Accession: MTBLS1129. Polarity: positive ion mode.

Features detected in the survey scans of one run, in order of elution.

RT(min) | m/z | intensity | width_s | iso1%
4.05 | 115.959 | 3.4e3 | 5 | -
4.06 | 787.597 | 4.4e3 | 11 | -
4.06 | 721.288 | 3.3e3 | 3 | -
4.06 | 273.955 | 3.1e3 | 6 | -
4.07 | 273.951 | 3.1e3 | 3 | -
4.07 | 808.583 | 4.0e3 | 6 | -
4.07 | 853.440 | 2.9e3 | 1 | -
4.08 | 846.945 | 7.1e3 | 2 | 83
4.08 | 846.776 | 4.6e3 | 3 | 174
4.08 | 219.896 | 2.8e3 | 3 | -
4.09 | 471.284 | 5.6e3 | 3 | -
4.09 | 231.907 | 6.3e3 | 7 | -
4.09 | 512.196 | 5.1e3 | 17 | -
4.09 | 657.233 | 3.0e3 | 18 | -
4.09 | 915.587 | 2.8e3 | 3 | -
4.10 | 759.581 | 5.0e3 | 4 | -
4.10 | 806.547 | 3.4e3 | 2 | -
4.10 | 282.903 | 2.8e3 | 2 | -
4.11 | 366.139 | 5.4e3 | 16 | -
4.11 | 783.562 | 3.3e3 | 4 | -
4.12 | 946.502 | 2.5e3 | 3 | -
4.12 | 989.680 | 5.5e3 | 3 | -
4.12 | 989.510 | 5.3e3 | 3 | -
4.12 | 989.849 | 4.6e3 | 3 | -
4.12 | 996.169 | 3.2e3 | 2 | -
4.13 | 296.118 | 8.1e3 | 2 | -
4.13 | 788.618 | 3.4e3 | 5 | -
4.13 | 299.112 | 6.2e3 | 3 | -
4.14 | 806.565 | 2.7e3 | 3 | -
4.14 | 787.608 | 3.0e3 | 4 | -
4.15 | 758.567 | 6.8e3 | 27 | -
4.16 | 782.573 | 4.3e3 | 2 | -
4.17 | 375.232 | 5.0e3 | 2 | -
4.18 | 56.969 | 2.9e3 | 2 | -
4.19 | 257.975 | 3.4e3 | 4 | -
4.19 | 784.592 | 3.3e3 | 2 | -
4.19 | 218.974 | 3.3e3 | 11 | -
4.20 | 213.146 | 4.6e3 | 3 | -
4.20 | 761.577 | 3.6e3 | 3 | -
4.20 | 137.986 | 3.1e3 | 84 | -
4.20 | 441.486 | 1.2e4 | 1 | -
4.20 | 479.231 | 4.4e3 | 2 | -
4.20 | 229.139 | 2.9e3 | 2 | -
4.21 | 255.942 | 1.0e4 | 7 | -
4.21 | 357.136 | 4.8e3 | 3 | -
4.21 | 487.151 | 3.7e3 | 2 | -
4.22 | 257.979 | 3.4e3 | 5 | -
4.22 | 469.269 | 2.7e3 | 2 | -
4.23 | 226.178 | 7.0e3 | 2 | -
4.23 | 261.110 | 6.8e3 | 3 | -
4.23 | 266.170 | 6.6e3 | 3 | -
4.23 | 126.990 | 4.5e3 | 6 | -
4.23 | 781.555 | 3.5e3 | 3 | -
4.25 | 307.181 | 3.4e3 | 2 | -
4.26 | 455.674 | 9.5e3 | 2 | -
4.26 | 294.185 | 6.5e3 | 2 | -
4.26 | 356.076 | 4.0e3 | 2 | -
4.26 | 852.203 | 2.6e3 | 3 | -
4.27 | 780.551 | 3.3e3 | 5 | -
4.27 | 229.142 | 2.8e3 | 2 | -
4.27 | 851.782 | 8.8e3 | 3 | -
4.27 | 292.073 | 4.8e3 | 3 | -
4.28 | 929.038 | 1.1e4 | 3 | -
4.28 | 290.073 | 1.0e4 | 3 | -
4.28 | 851.870 | 9.5e3 | 3 | -
4.28 | 786.730 | 2.7e3 | 3 | -
4.28 | 761.593 | 2.7e3 | 5 | -
4.28 | 189.122 | 2.6e3 | 2 | -
4.28 | 217.578 | 2.6e3 | 2 | -
4.29 | 202.217 | 8.5e3 | 2 | -
4.29 | 929.306 | 8.1e3 | 3 | -
4.29 | 439.164 | 3.9e3 | 2 | -
4.29 | 398.342 | 4.7e3 | 3 | -
4.31 | 786.594 | 4.4e3 | 9 | -
4.32 | 257.979 | 3.8e3 | 2 | -
4.32 | 225.911 | 2.7e3 | 24 | -
4.32 | 163.075 | 3.0e3 | 3 | -
4.33 | 126.992 | 5.1e3 | 10 | -
4.33 | 929.218 | 5.1e3 | 3 | -
4.34 | 759.581 | 2.7e3 | 3 | -
4.34 | 278.024 | 2.7e3 | 4 | -
4.34 | 262.239 | 1.3e4 | 2 | -
4.34 | 255.942 | 1.1e4 | 3 | -
4.35 | 199.184 | 9.8e3 | 3 | -
4.35 | 273.955 | 3.5e3 | 3 | -
4.35 | 282.903 | 3.5e3 | 15 | -
4.36 | 219.896 | 3.4e3 | 5 | -
4.37 | 255.945 | 1.1e4 | 9 | -
4.37 | 236.999 | 5.8e3 | 56 | -
4.37 | 232.203 | 2.8e3 | 2 | -
4.38 | 851.955 | 3.3e3 | 2 | -
4.38 | 782.564 | 3.0e3 | 8 | -
4.39 | 412.283 | 4.4e3 | 3 | -
4.39 | 219.899 | 3.6e3 | 34 | -
4.39 | 245.135 | 3.6e3 | 2 | -
4.39 | 323.082 | 3.2e3 | 3 | -
4.40 | 163.074 | 3.5e3 | 3 | -
4.40 | 246.151 | 3.6e3 | 3 | -
4.41 | 784.582 | 3.3e3 | 14 | -
4.41 | 216.947 | 2.6e3 | 3 | -
